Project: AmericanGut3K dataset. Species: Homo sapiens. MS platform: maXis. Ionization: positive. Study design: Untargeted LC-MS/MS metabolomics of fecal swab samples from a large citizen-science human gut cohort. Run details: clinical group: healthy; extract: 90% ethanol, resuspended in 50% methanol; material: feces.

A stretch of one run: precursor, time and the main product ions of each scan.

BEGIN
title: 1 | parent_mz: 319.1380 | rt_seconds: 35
# Ion m/z,Relative
319.135,100
317.215,9
317.174,17
317.132,10
314.901,8
302.793,13
300.038,8
295.883,9
294.992,9
291.871,7
265.874,11
220.017,10
199.061,8
198.002,7
186.089,10
179.087,8
134.057,12
112.073,7
END

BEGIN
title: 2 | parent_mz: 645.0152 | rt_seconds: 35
# Ion m/z,Relative
645.009,100
641.535,46
625.248,35
577.701,41
529.963,33
504.156,40
485.046,36
477.133,44
472.564,33
443.035,36
423.154,35
420.148,34
401.906,33
374.154,31
351.083,31
330.949,43
295.936,33
262.094,34
END

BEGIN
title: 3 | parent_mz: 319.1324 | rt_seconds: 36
# Ion m/z,Relative
319.136,100
301.035,11
294.974,9
291.091,9
282.099,9
260.085,8
239.058,8
231.135,9
220.107,13
214.063,16
213.020,10
200.124,11
197.000,9
186.988,8
144.102,9
139.095,9
130.049,10
94.065,9
END

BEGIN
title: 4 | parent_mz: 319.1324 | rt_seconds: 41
# Ion m/z,Relative
319.134,100
317.148,21
317.078,9
309.275,9
295.876,7
286.069,11
279.159,8
273.026,16
259.001,8
255.137,8
239.140,10
229.117,9
172.989,9
171.083,13
129.095,8
99.116,11
97.027,7
95.062,8
END

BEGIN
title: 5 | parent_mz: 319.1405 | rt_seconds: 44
# Ion m/z,Relative
317.190,100
301.022,47
299.122,47
298.980,49
285.131,67
271.090,49
237.042,84
216.100,64
212.985,49
202.072,51
193.097,47
178.787,67
177.114,67
163.116,60
162.051,67
140.103,58
115.084,45
84.077,62
END

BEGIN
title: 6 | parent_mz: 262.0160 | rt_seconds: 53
# Ion m/z,Relative
256.934,36
244.117,51
243.135,31
222.180,39
219.033,69
216.982,43
202.996,34
202.075,50
195.113,33
194.014,40
181.999,36
178.979,23
163.111,26
144.100,41
132.107,27
128.069,100
102.050,37
81.022,40
END

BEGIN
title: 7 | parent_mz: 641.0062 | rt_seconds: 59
# Ion m/z,Relative
623.068,70
604.998,70
603.029,70
602.025,89
518.009,78
468.951,81
430.956,78
375.946,68
339.024,78
330.109,86
307.000,100
291.979,62
274.927,68
246.927,65
216.053,65
212.913,81
199.081,81
143.067,73
END

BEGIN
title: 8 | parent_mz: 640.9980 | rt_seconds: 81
# Ion m/z,Relative
638.257,93
605.837,56
603.996,49
602.033,100
601.630,93
561.000,58
549.133,51
543.683,58
519.081,69
480.047,60
471.166,56
367.973,58
354.033,51
291.942,80
291.039,49
270.019,76
249.914,51
222.963,53
END

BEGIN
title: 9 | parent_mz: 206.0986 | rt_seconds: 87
# Ion m/z,Relative
197.032,2
189.072,19
188.070,100
184.975,3
170.056,4
169.804,3
159.968,3
159.089,6
150.042,3
146.059,20
144.081,9
143.070,3
132.077,8
129.057,3
118.064,10
84.957,3
END

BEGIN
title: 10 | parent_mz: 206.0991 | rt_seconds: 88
# Ion m/z,Relative
189.071,25
188.071,100
187.090,4
187.002,3
180.084,4
159.088,9
147.061,4
146.060,60
145.047,3
144.080,7
143.074,4
142.062,10
124.118,5
118.064,19
117.066,5
END

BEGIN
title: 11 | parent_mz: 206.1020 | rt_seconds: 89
# Ion m/z,Relative
199.991,4
190.082,2
189.078,16
188.070,100
170.057,11
160.096,4
147.058,3
146.058,42
144.078,12
143.070,2
142.066,3
131.071,3
130.066,4
118.939,7
118.155,2
118.062,6
117.056,3
115.053,4
END

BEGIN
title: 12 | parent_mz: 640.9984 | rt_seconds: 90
# Ion m/z,Relative
641.007,100
621.365,26
603.031,17
602.017,60
597.941,17
585.037,17
577.884,21
536.813,19
519.130,19
455.933,14
443.819,19
433.984,24
314.073,32
283.157,21
278.909,15
266.012,27
205.098,23
END

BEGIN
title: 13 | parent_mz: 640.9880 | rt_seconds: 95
# Ion m/z,Relative
602.023,100
568.257,62
566.050,65
497.988,59
457.983,74
432.862,65
409.097,74
402.030,65
392.042,62
376.087,59
347.085,65
297.808,74
289.954,62
265.945,59
247.102,82
226.976,71
208.028,68
203.907,71
END

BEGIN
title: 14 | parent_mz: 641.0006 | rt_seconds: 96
# Ion m/z,Relative
641.004,100
602.026,28
584.245,32
574.554,33
542.913,23
523.040,30
487.103,24
425.107,24
366.814,27
340.982,30
318.995,39
301.999,24
269.099,24
265.161,33
246.088,24
212.037,34
189.066,30
87.040,26
END

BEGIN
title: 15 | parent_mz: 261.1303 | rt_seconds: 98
# Ion m/z,Relative
261.132,100
254.943,5
244.123,7
236.878,4
224.752,10
217.025,8
198.183,8
198.109,9
188.931,7
157.068,4
132.099,7
125.045,4
120.100,11
101.064,9
86.095,9
END

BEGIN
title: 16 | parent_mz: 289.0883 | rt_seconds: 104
# Ion m/z,Relative
289.088,100
282.978,2
280.986,2
272.105,5
245.107,2
245.054,3
231.084,3
230.071,2
221.075,2
208.987,3
192.979,3
178.988,2
159.029,3
133.073,2
133.010,2
115.001,2
92.018,3
90.972,2
END

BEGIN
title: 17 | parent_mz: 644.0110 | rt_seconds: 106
# Ion m/z,Relative
644.012,100
642.260,4
641.001,14
640.281,4
617.049,4
611.847,5
602.028,7
586.217,5
571.968,4
528.050,5
527.077,4
493.211,5
464.162,3
331.949,4
291.072,4
210.939,4
154.050,4
125.988,3
END

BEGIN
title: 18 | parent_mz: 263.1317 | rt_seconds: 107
# Ion m/z,Relative
261.280,3
261.131,100
258.000,2
240.884,2
235.102,3
218.970,3
215.969,3
206.007,2
203.028,3
202.086,2
201.935,3
190.003,4
175.146,3
175.114,2
122.095,3
121.073,3
95.047,2
END

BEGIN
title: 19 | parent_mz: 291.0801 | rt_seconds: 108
# Ion m/z,Relative
291.084,65
289.089,100
275.225,6
262.091,5
261.711,4
255.084,5
252.085,5
248.037,7
247.073,4
231.085,15
195.052,8
193.012,5
189.042,6
177.041,8
174.095,5
171.980,5
164.062,4
149.071,5
END

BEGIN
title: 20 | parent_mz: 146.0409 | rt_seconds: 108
# Ion m/z,Relative
146.040,100
135.051,17
134.157,8
134.031,13
126.044,58
122.026,15
118.960,9
117.035,12
113.033,15
95.011,15
91.022,13
END

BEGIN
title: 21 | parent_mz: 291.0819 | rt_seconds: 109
# Ion m/z,Relative
291.084,61
289.124,5
289.088,100
288.776,7
285.056,5
247.087,6
244.114,5
231.083,7
221.070,5
207.052,5
199.054,5
196.003,6
193.007,5
177.045,10
167.074,7
142.123,5
125.023,5
115.006,5
END

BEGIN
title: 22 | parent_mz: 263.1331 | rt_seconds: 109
# Ion m/z,Relative
263.135,34
261.130,100
261.071,4
246.132,4
246.072,4
241.085,3
231.063,3
230.109,3
214.140,2
168.983,3
133.085,3
132.902,2
105.014,4
89.058,4
END

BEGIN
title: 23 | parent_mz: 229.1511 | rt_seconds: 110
# Ion m/z,Relative
229.151,91
224.936,8
213.974,9
211.108,9
207.114,11
206.084,10
186.955,22
183.970,8
181.951,15
169.967,8
151.039,11
142.998,8
141.043,8
135.940,8
133.005,9
117.059,7
116.069,100
86.095,41
END

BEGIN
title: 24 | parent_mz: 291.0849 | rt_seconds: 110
# Ion m/z,Relative
289.090,100
273.126,4
266.107,4
256.007,4
231.084,16
228.080,4
221.067,12
213.045,5
212.065,4
206.985,4
205.017,4
195.055,8
177.041,8
160.042,4
133.017,9
130.089,17
130.066,4
97.027,4
END

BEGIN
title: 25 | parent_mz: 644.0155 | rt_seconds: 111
# Ion m/z,Relative
644.010,100
641.531,6
641.493,7
641.000,6
603.006,6
543.981,7
540.649,6
481.999,8
455.963,7
411.134,9
381.919,6
339.150,6
329.079,6
270.146,6
232.926,6
225.924,6
211.091,7
178.932,6
END

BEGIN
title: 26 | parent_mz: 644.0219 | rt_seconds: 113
# Ion m/z,Relative
641.511,91
641.008,72
608.616,81
602.011,79
574.225,61
556.963,67
496.122,77
464.020,77
437.964,58
416.314,72
317.137,100
280.050,61
272.023,88
241.074,61
219.082,98
168.065,65
110.069,70
79.019,65
END

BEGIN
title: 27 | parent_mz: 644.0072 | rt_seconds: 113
# Ion m/z,Relative
644.010,100
641.311,7
641.000,28
634.900,8
604.032,10
602.027,10
568.085,9
489.891,11
423.989,8
391.976,7
378.963,8
370.176,7
366.141,9
355.076,7
351.120,8
317.993,11
254.861,7
164.956,10
END

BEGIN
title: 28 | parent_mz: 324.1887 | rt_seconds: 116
# Ion m/z,Relative
322.205,5
322.175,6
314.053,5
306.007,8
299.028,4
269.265,4
243.976,5
198.040,4
184.080,4
183.083,12
182.080,100
165.072,9
164.071,74
151.037,4
138.079,4
136.074,31
126.091,9
124.073,7
END

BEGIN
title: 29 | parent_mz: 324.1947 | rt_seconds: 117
# Ion m/z,Relative
304.144,7
300.019,4
297.158,5
264.089,6
258.132,6
232.126,5
226.127,5
213.129,6
203.110,5
202.099,4
183.082,7
182.082,100
182.040,5
181.096,17
165.075,10
164.070,51
136.075,10
126.089,11
END

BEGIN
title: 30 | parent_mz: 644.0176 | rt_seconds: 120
# Ion m/z,Relative
644.012,100
641.000,30
602.024,18
591.677,8
571.791,8
527.016,8
519.944,8
501.240,8
462.109,10
381.972,7
351.035,6
298.037,7
285.117,6
220.103,9
212.913,7
188.118,9
156.073,7
127.035,6
END

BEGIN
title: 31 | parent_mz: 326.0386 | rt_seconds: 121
# Ion m/z,Relative
326.034,100
324.192,13
314.886,9
308.031,10
306.137,9
295.023,11
279.989,15
263.999,9
261.039,14
258.071,7
252.002,14
233.037,26
225.980,8
225.127,7
223.175,7
219.014,11
218.983,9
132.070,8
END

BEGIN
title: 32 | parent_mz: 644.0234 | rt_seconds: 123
# Ion m/z,Relative
644.016,100
642.012,6
640.996,16
602.031,8
501.167,11
478.224,9
423.103,7
393.926,7
391.013,12
338.214,7
336.848,7
333.062,11
283.068,9
276.930,7
253.027,9
181.097,7
172.052,6
157.017,7
END

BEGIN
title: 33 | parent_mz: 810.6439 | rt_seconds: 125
# Ion m/z,Relative
622.027,19
609.233,18
608.230,44
592.264,10
514.706,12
423.163,12
421.153,18
403.133,11
394.974,11
351.979,16
341.058,10
330.106,11
263.242,15
202.995,10
188.092,100
170.080,17
168.070,24
138.058,14
END

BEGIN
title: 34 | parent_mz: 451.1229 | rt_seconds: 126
# Ion m/z,Relative
451.122,100
437.214,9
433.162,9
427.065,9
418.171,11
388.169,9
384.302,10
370.680,9
349.099,9
347.192,11
322.131,10
284.136,9
223.070,16
195.079,14
194.083,12
151.085,8
139.124,10
103.052,8
END

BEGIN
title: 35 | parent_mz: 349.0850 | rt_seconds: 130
# Ion m/z,Relative
349.084,100
347.177,6
347.132,8
325.678,6
321.182,8
306.160,7
299.130,7
293.073,23
291.072,6
265.094,9
249.039,10
247.083,7
221.069,8
216.088,6
205.013,11
195.065,7
145.057,6
112.117,6
END

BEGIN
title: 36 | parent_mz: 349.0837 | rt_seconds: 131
# Ion m/z,Relative
349.079,100
347.169,14
341.680,9
307.003,12
305.167,9
300.145,9
296.095,9
254.078,9
231.114,8
227.203,11
221.069,18
212.105,8
195.054,13
149.030,11
135.118,10
134.058,10
126.099,9
120.070,14
END

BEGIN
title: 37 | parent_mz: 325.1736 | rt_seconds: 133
# Ion m/z,Relative
325.175,100
323.165,7
298.931,7
277.102,7
265.124,8
263.129,7
250.092,7
245.130,7
225.121,6
207.114,7
205.114,7
203.080,10
201.105,10
195.073,7
165.987,8
162.079,11
146.076,10
87.080,6
END

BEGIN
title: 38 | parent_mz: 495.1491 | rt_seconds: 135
# Ion m/z,Relative
495.146,100
492.203,10
477.182,8
474.176,9
469.911,8
458.163,9
416.174,8
395.148,8
376.205,11
376.136,9
375.223,10
237.021,8
230.887,10
213.080,8
180.095,17
158.115,31
136.073,17
93.070,8
END

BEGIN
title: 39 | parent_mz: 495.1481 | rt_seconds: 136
# Ion m/z,Relative
495.150,100
493.288,6
493.203,8
466.148,4
444.106,6
441.082,5
435.258,5
414.231,4
368.011,4
363.134,5
336.145,5
317.158,4
306.032,5
291.109,5
255.114,4
180.101,5
179.081,7
169.070,5
END

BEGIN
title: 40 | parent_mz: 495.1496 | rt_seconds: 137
# Ion m/z,Relative
495.148,100
493.194,5
446.107,4
418.965,6
413.203,4
402.671,4
376.192,4
375.196,13
369.000,4
365.036,4
327.135,5
309.008,4
306.149,5
305.161,4
243.121,5
231.029,4
174.044,4
173.042,6
END

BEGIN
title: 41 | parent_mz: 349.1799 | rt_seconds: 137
# Ion m/z,Relative
349.182,100
347.153,2
334.166,2
333.142,2
332.126,2
331.130,4
329.972,2
327.762,1
322.098,2
312.105,2
289.983,1
254.780,2
249.129,2
248.028,1
228.137,1
217.100,2
189.083,2
110.065,2
END

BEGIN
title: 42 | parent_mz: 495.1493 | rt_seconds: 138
# Ion m/z,Relative
495.149,100
493.300,5
492.217,5
443.215,5
429.108,7
389.213,5
376.212,7
375.203,14
355.126,5
327.000,6
233.061,5
192.104,5
183.078,12
173.071,5
169.117,5
149.037,5
142.941,5
141.096,5
END

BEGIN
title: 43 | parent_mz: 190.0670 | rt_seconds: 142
# Ion m/z,Relative
190.068,100
167.978,3
166.985,2
166.111,2
161.063,22
157.025,2
149.952,2
149.060,2
148.059,7
147.039,2
145.016,3
141.049,2
139.051,5
126.048,2
121.962,3
115.997,2
100.991,2
89.059,2
END

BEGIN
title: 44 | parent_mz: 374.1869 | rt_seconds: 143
# Ion m/z,Relative
372.186,18
356.165,16
355.160,59
319.136,76
310.154,10
309.154,49
279.143,21
261.131,8
253.132,8
251.148,7
235.119,22
191.089,15
147.100,7
147.063,24
103.074,16
103.038,100
89.058,8
87.046,9
END

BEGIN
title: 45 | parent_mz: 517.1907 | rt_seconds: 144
# Ion m/z,Relative
515.098,12
510.731,7
498.142,7
475.937,7
468.947,8
438.244,16
437.233,100
394.159,8
393.811,9
375.039,8
319.139,7
273.071,7
244.141,8
195.073,7
194.054,8
192.876,7
191.078,8
160.071,8
END

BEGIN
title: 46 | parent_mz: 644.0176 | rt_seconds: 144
# Ion m/z,Relative
640.998,100
640.954,42
610.640,59
602.034,49
530.644,42
520.174,38
456.177,42
422.198,33
413.114,33
408.179,35
407.146,38
395.086,37
354.126,37
353.987,33
314.121,39
292.126,35
212.090,59
148.076,35
END

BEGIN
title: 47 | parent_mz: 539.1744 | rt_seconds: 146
# Ion m/z,Relative
539.172,100
537.262,5
537.205,6
531.539,5
465.120,4
460.115,5
437.232,9
424.207,5
419.216,21
383.042,4
294.115,4
287.852,5
283.164,4
258.921,5
233.133,4
180.065,7
142.940,6
140.064,4
END

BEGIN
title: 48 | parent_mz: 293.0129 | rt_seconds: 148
# Ion m/z,Relative
293.016,100
291.130,11
284.729,9
256.054,8
233.168,7
231.847,7
231.127,7
226.881,7
210.075,9
209.943,8
206.977,7
202.111,8
192.147,6
188.058,9
162.091,11
133.050,7
127.042,6
100.992,8
END

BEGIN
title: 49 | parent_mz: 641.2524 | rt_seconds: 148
# Ion m/z,Relative
372.233,21
371.227,100
272.026,2
271.031,15
221.138,2
177.111,9
156.010,13
133.086,22
89.059,13
END

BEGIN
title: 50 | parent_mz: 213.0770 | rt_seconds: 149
# Ion m/z,Relative
213.079,100
205.013,28
203.073,6
202.997,7
191.063,7
190.071,7
182.057,23
181.021,7
179.001,15
161.060,20
160.042,8
156.039,5
147.038,67
144.000,8
138.034,24
136.975,5
134.976,5
116.961,6
END

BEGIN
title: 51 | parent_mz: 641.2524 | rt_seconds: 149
# Ion m/z,Relative
373.232,2
372.230,15
371.227,100
272.031,2
271.033,10
177.111,8
156.011,11
133.085,17
89.059,14
END

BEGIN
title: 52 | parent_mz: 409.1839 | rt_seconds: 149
# Ion m/z,Relative
409.188,12
407.188,100
349.183,10
END

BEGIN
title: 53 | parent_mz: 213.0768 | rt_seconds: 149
# Ion m/z,Relative
213.077,100
207.055,8
205.016,27
191.064,17
183.078,72
182.058,8
179.000,13
161.065,54
160.041,16
147.037,23
145.017,6
139.050,10
138.032,13
133.018,8
126.043,8
116.961,6
114.967,7
113.037,7
END

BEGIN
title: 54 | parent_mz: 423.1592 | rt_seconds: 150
# Ion m/z,Relative
423.161,39
421.168,100
364.168,5
363.162,20
END

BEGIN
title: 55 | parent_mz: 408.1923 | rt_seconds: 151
# Ion m/z,Relative
408.192,100
350.187,7
349.183,50
END

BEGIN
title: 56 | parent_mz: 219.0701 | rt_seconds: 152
# Ion m/z,Relative
219.070,100
201.087,7
190.068,41
181.095,5
181.062,4
168.052,19
159.052,13
155.046,12
152.056,5
146.039,12
145.018,4
139.052,6
133.014,4
129.028,5
126.073,4
126.044,13
117.041,5
87.006,4
END

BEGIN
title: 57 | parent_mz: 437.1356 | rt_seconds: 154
# Ion m/z,Relative
437.138,100
435.275,13
435.223,17
426.706,9
421.171,7
393.151,6
379.191,6
379.129,6
329.169,8
300.061,6
292.070,5
277.088,6
253.740,6
235.111,9
235.093,5
195.047,6
175.072,6
126.093,6
END

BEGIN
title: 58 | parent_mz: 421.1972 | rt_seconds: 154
# Ion m/z,Relative
403.174,6
403.150,4
386.984,4
364.166,15
363.163,100
305.157,16
271.126,4
END

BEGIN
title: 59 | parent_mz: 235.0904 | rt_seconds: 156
# Ion m/z,Relative
235.091,100
231.031,4
213.081,6
212.078,4
207.002,5
205.018,9
204.072,10
182.060,10
181.064,4
179.001,12
161.049,4
160.045,16
159.049,5
148.038,5
147.036,35
138.032,14
117.096,4
116.960,4
END

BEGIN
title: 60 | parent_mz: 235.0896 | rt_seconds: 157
# Ion m/z,Relative
235.090,100
223.038,4
213.077,20
206.017,7
205.011,9
204.069,17
182.056,17
181.061,6
179.001,12
176.982,5
161.064,7
160.046,29
158.977,6
148.038,5
147.037,32
146.038,7
138.034,7
89.061,9
END

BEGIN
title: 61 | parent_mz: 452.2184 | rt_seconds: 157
# Ion m/z,Relative
452.218,100
394.213,10
393.210,60
END

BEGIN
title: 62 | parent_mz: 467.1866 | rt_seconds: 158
# Ion m/z,Relative
467.189,13
465.194,100
408.190,4
407.188,20
349.181,4
END

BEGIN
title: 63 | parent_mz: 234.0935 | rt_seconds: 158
# Ion m/z,Relative
234.094,100
207.059,8
205.090,12
204.068,4
183.076,13
182.075,4
181.060,11
174.068,8
161.063,35
160.046,7
152.061,4
151.026,4
147.035,8
146.037,7
141.053,4
139.048,8
103.037,6
99.043,4
END

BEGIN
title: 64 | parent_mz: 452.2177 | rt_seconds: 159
# Ion m/z,Relative
452.218,100
394.213,10
393.209,54
END

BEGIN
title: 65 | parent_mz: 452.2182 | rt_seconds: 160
# Ion m/z,Relative
452.218,100
450.233,4
450.182,4
450.003,3
401.136,2
394.214,12
393.211,54
347.365,3
265.096,4
190.959,2
END

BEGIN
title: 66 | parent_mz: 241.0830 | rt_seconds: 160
# Ion m/z,Relative
241.082,100
218.075,14
212.084,53
190.065,18
189.092,23
183.079,16
181.057,13
179.106,25
177.043,12
168.054,34
165.088,12
159.048,17
155.048,32
148.057,22
146.042,33
139.050,18
133.031,13
104.026,11
END

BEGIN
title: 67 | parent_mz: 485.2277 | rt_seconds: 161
# Ion m/z,Relative
485.233,6
483.269,41
483.200,3
483.166,5
482.266,100
482.174,3
482.130,3
481.258,3
468.222,5
467.219,8
429.165,6
424.231,5
423.229,15
408.212,4
363.211,3
295.161,3
180.102,7
87.044,3
END

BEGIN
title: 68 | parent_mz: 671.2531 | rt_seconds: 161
# Ion m/z,Relative
671.255,100
668.250,9
608.132,8
575.139,7
551.308,10
550.727,7
541.587,7
510.168,6
433.121,8
425.123,7
415.132,6
402.151,6
383.172,7
382.170,6
357.173,6
331.179,7
306.071,7
177.167,7
END

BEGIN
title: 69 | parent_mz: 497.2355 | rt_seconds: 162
# Ion m/z,Relative
497.237,100
495.413,1
495.241,1
483.109,1
451.141,1
427.174,1
351.156,1
317.833,1
316.686,1
266.221,1
265.223,1
253.137,1
249.121,1
207.027,1
205.015,1
187.158,1
179.001,1
121.103,1
END

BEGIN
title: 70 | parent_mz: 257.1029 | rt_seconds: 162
# Ion m/z,Relative
257.101,100
249.038,14
235.091,7
223.023,10
222.024,10
213.081,6
205.075,5
205.016,28
204.073,15
204.010,5
182.058,24
178.999,8
161.044,7
160.046,36
147.037,48
139.035,9
138.031,17
116.962,17
END

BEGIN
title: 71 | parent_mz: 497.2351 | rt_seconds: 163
# Ion m/z,Relative
497.235,99
495.242,100
438.242,2
437.234,11
END

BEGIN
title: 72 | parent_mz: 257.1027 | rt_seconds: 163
# Ion m/z,Relative
257.103,100
249.039,10
248.031,6
235.090,11
231.029,6
227.104,6
226.083,6
223.025,6
205.087,7
205.015,7
204.072,11
182.059,16
179.001,32
160.994,7
160.046,20
147.038,32
138.030,18
89.058,6
END

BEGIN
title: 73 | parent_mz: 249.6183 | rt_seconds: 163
# Ion m/z,Relative
233.072,32
228.112,5
227.103,100
207.053,52
206.101,7
205.091,36
196.086,16
189.041,14
183.079,37
181.035,7
174.074,5
163.027,27
161.063,25
152.061,12
148.058,10
145.016,12
139.054,15
89.054,8
END

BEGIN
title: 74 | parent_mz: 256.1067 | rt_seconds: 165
# Ion m/z,Relative
256.106,100
249.045,8
247.113,6
237.150,6
235.085,5
234.089,8
227.107,8
225.091,8
207.055,7
205.093,18
204.074,5
190.077,5
183.080,11
161.063,17
160.044,8
147.038,5
139.052,11
78.885,5
END
